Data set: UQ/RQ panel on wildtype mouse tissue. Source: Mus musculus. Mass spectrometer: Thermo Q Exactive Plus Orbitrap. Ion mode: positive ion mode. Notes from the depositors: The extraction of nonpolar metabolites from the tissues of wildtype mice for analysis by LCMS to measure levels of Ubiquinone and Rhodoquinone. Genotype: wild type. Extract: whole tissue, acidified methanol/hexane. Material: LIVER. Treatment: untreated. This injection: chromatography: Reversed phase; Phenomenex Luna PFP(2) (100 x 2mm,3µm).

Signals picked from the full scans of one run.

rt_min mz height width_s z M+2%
10.92 899.477 2.7e4 3 - -
10.92 892.457 2.4e4 2 - -
10.92 849.464 2.4e4 1 - -
10.92 880.482 2.1e4 5 - -
10.92 878.474 1.8e4 2 1 -
10.93 875.461 3.4e4 4 1 -
10.93 918.457 2.1e4 3 - -
10.93 943.480 4.9e4 7 1 -
10.93 812.036 3.2e4 10 - -
10.93 942.475 2.5e4 11 - -
10.93 896.503 2.4e4 2 - -
10.93 844.513 2.4e4 2 - -
10.93 824.035 2.0e4 10 - -
10.93 791.019 1.9e4 13 - -
10.93 912.517 4.0e4 8 - -
10.93 869.465 2.9e4 2 1 -
10.93 889.559 3.5e4 2 - -
10.93 913.503 2.2e4 6 - -
10.93 799.447 2.1e4 4 - -
10.93 930.481 1.9e4 5 - -
10.93 763.602 1.8e4 2 - -
10.94 797.435 3.6e4 1 - -
10.94 901.481 2.8e4 1 - -
10.94 928.482 2.0e4 9 - -
10.94 774.413 3.6e4 3 - -
10.94 821.438 5.2e4 8 - -
10.94 800.464 1.8e4 2 - -
10.94 825.039 1.8e4 10 - -
10.94 799.032 3.2e4 7 - -
10.94 867.474 2.8e4 5 - -
10.94 825.048 2.3e4 2 - -
10.94 870.482 1.8e4 1 - -
10.94 891.478 1.8e4 1 - -
10.95 773.442 5.7e4 9 - -
10.95 911.515 5.5e4 13 - -
10.95 811.019 2.7e4 9 - -
10.95 815.527 1.9e4 1 - -
10.95 946.488 1.8e4 8 - -
10.95 815.538 2.0e4 2 - -
10.95 899.484 2.7e4 2 - -
10.95 864.504 3.0e4 1 - -
10.95 813.038 2.0e4 6 - -
10.96 945.492 3.7e4 7 - -
10.96 844.520 2.0e4 1 - -
10.96 826.456 1.9e4 3 - -
10.96 853.455 3.4e4 4 1 -
10.96 866.465 3.3e4 2 - -
10.96 899.468 2.9e4 3 - -
10.96 893.455 2.7e4 4 - -
10.96 849.479 2.2e4 5 - -
10.96 787.025 2.6e4 9 - -
10.96 879.482 2.1e4 6 - -
10.96 875.455 3.1e4 1 1 -
10.97 902.572 3.4e4 6 - -
10.97 929.484 2.6e4 9 - -
10.97 798.583 2.2e4 3 - -
10.97 797.426 3.4e4 4 - -
10.97 802.517 2.6e4 5 - -
10.97 875.459 3.5e4 5 1 -
10.97 874.476 2.6e4 2 - -
10.98 800.036 2.6e4 6 - -
10.98 817.553 1.7e4 3 - -
10.98 851.458 4.7e4 14 - -
10.98 877.473 2.2e4 2 - -
10.98 848.448 2.7e4 1 - -
10.98 869.458 2.7e4 5 - -
10.99 852.451 4.2e4 7 1 -
10.99 912.523 3.4e4 6 - -
10.99 909.514 5.9e4 8 - -
10.99 798.445 3.0e4 2 - -
10.99 917.486 1.8e4 2 - -
11.00 852.472 2.5e4 1 - -
11.00 890.546 2.6e4 1 - -
11.00 866.476 3.2e4 2 - -
11.00 853.454 3.0e4 3 - -
11.01 825.464 1.8e4 4 - -
11.01 797.440 1.8e4 2 - -
11.02 730.547 2.2e4 7 - -
11.02 901.469 2.8e4 11 - -
11.02 900.466 2.1e4 1 - -
11.02 803.519 2.4e4 10 - -
11.03 867.511 2.1e4 1 - -
11.03 763.502 2.5e4 8 - -
11.03 822.606 2.3e4 1 - -
11.03 613.518 1.9e4 9 1 -
11.03 899.484 2.7e4 7 - -
11.03 901.483 2.1e4 6 - -
11.04 852.474 2.4e4 2 - -
11.04 874.495 1.8e4 2 - -
11.04 839.550 1.7e4 3 - -
11.04 890.528 2.7e4 2 - -
11.04 878.569 2.5e4 7 - -
11.04 886.539 4.2e4 10 - -
11.04 857.510 2.1e4 7 - -
11.04 907.519 1.8e4 3 - -
11.05 898.493 2.3e4 9 - -
11.05 875.483 2.2e4 4 - -
11.05 907.505 2.0e4 2 - -
11.05 855.561 1.7e4 1 - -
11.06 802.558 3.1e4 2 - -
11.06 892.520 2.0e4 2 - -
11.07 800.479 2.8e4 2 - -
11.07 872.493 2.1e4 13 - -
11.07 839.552 2.0e4 1 - -
11.07 856.479 1.8e4 3 - -
11.07 730.551 2.5e4 5 - -
11.07 877.552 2.0e4 3 - -
11.07 924.499 1.8e4 7 - -
11.07 818.569 2.4e4 6 - -
11.07 802.034 2.2e4 5 - -
11.08 763.483 2.7e4 8 - -
11.08 916.521 2.2e4 3 - -
11.08 822.582 2.8e4 7 - -
11.08 868.520 2.6e4 9 - -
11.08 874.484 3.0e4 1 - -
11.08 926.496 2.3e4 15 - -
11.08 800.485 2.1e4 2 - -
11.09 816.546 2.7e4 1 - -
11.09 781.021 2.1e4 10 - -
11.09 845.529 1.8e4 4 - -
11.09 893.526 1.8e4 3 - -
11.09 843.527 3.9e4 19 - -
11.09 824.466 2.1e4 7 - -
11.09 906.606 2.0e4 10 - -
11.09 856.566 1.8e4 4 - -
11.09 773.585 2.7e4 12 - -
11.09 903.574 2.1e4 15 - -
11.09 794.029 2.0e4 8 1 -
11.10 777.537 3.1e4 22 - -
11.10 881.506 2.5e4 10 - -
11.10 892.540 2.3e4 2 - -
11.10 769.015 1.8e4 4 - -
11.10 816.570 3.3e4 1 - -
11.10 817.554 2.4e4 9 - -
11.10 934.507 1.7e4 5 - -
11.10 818.587 2.6e4 1 - -
11.10 870.538 2.5e4 7 - -
11.10 815.542 2.3e4 8 - -
11.10 907.502 2.2e4 2 - -
11.11 925.508 2.4e4 8 - -
11.11 803.543 2.2e4 3 - -
11.11 892.526 2.1e4 1 - -
11.11 827.535 1.8e4 2 - -
11.11 844.533 3.9e4 25 - -
11.11 916.534 2.4e4 2 - -
11.11 802.539 2.8e4 2 - -
11.11 877.556 2.4e4 2 - -
11.12 850.475 4.3e4 10 - -
11.12 925.512 2.7e4 5 - -
11.12 798.579 2.3e4 3 - -
11.12 898.488 1.8e4 1 - -
11.13 803.533 1.7e4 2 - -
11.13 911.536 2.5e4 3 - -
11.13 826.544 2.5e4 1 - -
11.14 892.534 2.5e4 3 - -
11.14 916.520 2.1e4 1 - -
11.14 899.498 2.5e4 9 - -
11.14 875.509 1.9e4 2 - -
11.14 856.479 1.7e4 2 - -
11.14 802.036 2.4e4 10 2 -
11.14 872.475 2.3e4 2 - -
11.15 804.048 1.9e4 7 - -
11.15 861.506 3.5e4 1 - -
11.15 798.560 2.4e4 1 - -
11.15 917.516 2.0e4 7 - -
11.15 791.035 1.9e4 5 - -
11.16 818.584 2.6e4 3 - -
11.16 866.511 4.8e4 10 1 -
11.16 776.544 2.6e4 15 - -
11.16 907.509 2.2e4 3 - -
11.16 816.573 3.4e4 5 - -
11.16 874.505 2.4e4 3 - -
11.16 898.493 2.2e4 4 - -
11.16 857.510 2.0e4 1 - -
11.17 822.602 2.7e4 2 - -
11.17 706.534 2.4e4 5 - -
11.17 849.484 1.8e4 9 - -
11.17 763.500 2.1e4 6 - -
11.18 878.588 2.9e4 15 - -
11.18 942.490 2.3e4 10 - -
11.18 877.571 2.4e4 2 - -
11.18 773.591 3.0e4 10 - -
11.18 916.525 2.4e4 2 - -
11.19 874.486 2.6e4 2 - -
11.19 851.485 2.5e4 1 - -
11.19 890.550 2.1e4 1 - -
11.19 827.534 1.9e4 4 - -
11.19 916.535 3.1e4 10 - -
11.20 926.496 2.5e4 19 - -
11.20 907.499 2.4e4 1 - -
11.20 891.524 1.9e4 1 - -
11.20 906.474 1.9e4 6 - -
11.20 818.569 1.8e4 1 - -
11.20 839.547 2.1e4 9 - -
11.20 912.538 1.9e4 10 - -
11.20 802.534 2.5e4 1 - -
11.20 877.554 2.2e4 1 - -
11.20 872.487 2.0e4 3 - -
11.20 845.528 1.9e4 6 - -
11.21 822.580 2.2e4 3 - -
